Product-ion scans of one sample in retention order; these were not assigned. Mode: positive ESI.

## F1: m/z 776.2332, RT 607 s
167.055 (6)
221.083 (4)
223.061 (30)
224.062 (6)
225.045 (6)
281.049 (15)
285.010 (19)
297.080 (8)
299.061 (30)
300.064 (11)
301.059 (10)
341.017 (11)
355.070 (100)
356.070 (38)
357.067 (17)
359.029 (29)
360.025 (9)
361.028 (6)
371.099 (34)
372.104 (11)
373.101 (6)
374.094 (4)
415.037 (5)
429.090 (24)
430.088 (9)
431.085 (6)
445.117 (12)
446.124 (7)

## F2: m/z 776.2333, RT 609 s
91.056 (6)
149.043 (17)
167.055 (11)
223.063 (40)
224.069 (9)
225.043 (15)
281.048 (13)
282.053 (7)
283.051 (8)
285.012 (30)
286.011 (8)
297.081 (15)
299.061 (54)
300.067 (11)
341.017 (15)
355.069 (100)
356.070 (42)
357.064 (27)
359.029 (36)
360.025 (10)
361.019 (6)
371.101 (32)
372.104 (12)
373.096 (21)
415.047 (7)
429.088 (22)
430.097 (11)
445.114 (8)

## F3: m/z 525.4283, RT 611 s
268.304 (13)
271.130 (23)
296.331 (10)
439.317 (11)
507.415 (48)
508.417 (42)
509.390 (19)
510.394 (14)
522.594 (100)
523.251 (11)
523.604 (60)
525.425 (74)

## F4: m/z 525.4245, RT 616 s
268.299 (13)
271.132 (10)
296.328 (11)
507.417 (48)
508.415 (28)
509.414 (21)
522.595 (100)
523.598 (39)
525.427 (74)

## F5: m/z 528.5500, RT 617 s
507.417 (4)
508.417 (3)
509.418 (2)
525.429 (4)
526.429 (3)
526.543 (2)
528.550 (100)

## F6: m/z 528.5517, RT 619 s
271.129 (2)
362.387 (1)
507.416 (4)
508.417 (3)
509.420 (3)
525.424 (5)
526.432 (5)
526.534 (2)
528.551 (100)

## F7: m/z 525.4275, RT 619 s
268.301 (13)
271.130 (18)
296.329 (19)
507.416 (60)
508.418 (29)
509.401 (28)
522.599 (88)
523.607 (61)
525.425 (100)

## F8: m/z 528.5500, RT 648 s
507.412 (9)
508.417 (8)
509.401 (3)
525.429 (9)
526.429 (8)
528.550 (100)

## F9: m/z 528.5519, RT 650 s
507.412 (9)
508.417 (5)
525.423 (8)
526.427 (10)
528.551 (100)

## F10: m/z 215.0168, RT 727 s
111.037 (7)
113.015 (5)
121.964 (3)
129.046 (10)
148.976 (37)
150.975 (25)
158.971 (20)
160.970 (7)
162.992 (100)
163.999 (4)
164.990 (54)
172.986 (37)
174.986 (17)
193.001 (11)

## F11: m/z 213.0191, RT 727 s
62.931 (5)
111.037 (5)
129.047 (7)
148.975 (42)
150.975 (15)
158.972 (19)
160.969 (5)
162.992 (100)
163.992 (6)
164.989 (36)
170.191 (4)
172.987 (50)
174.986 (20)

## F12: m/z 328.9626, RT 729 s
148.976 (3)
151.121 (4)
228.908 (100)
230.906 (72)
232.907 (4)
233.071 (4)
238.904 (45)
240.902 (40)
248.899 (34)
250.898 (33)
278.935 (48)
280.932 (33)
288.929 (19)
290.930 (14)

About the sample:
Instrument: impact
Run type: pooled QC
Method: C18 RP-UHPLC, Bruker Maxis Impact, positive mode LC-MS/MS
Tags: GNPS, Metabolomics, mus musculus
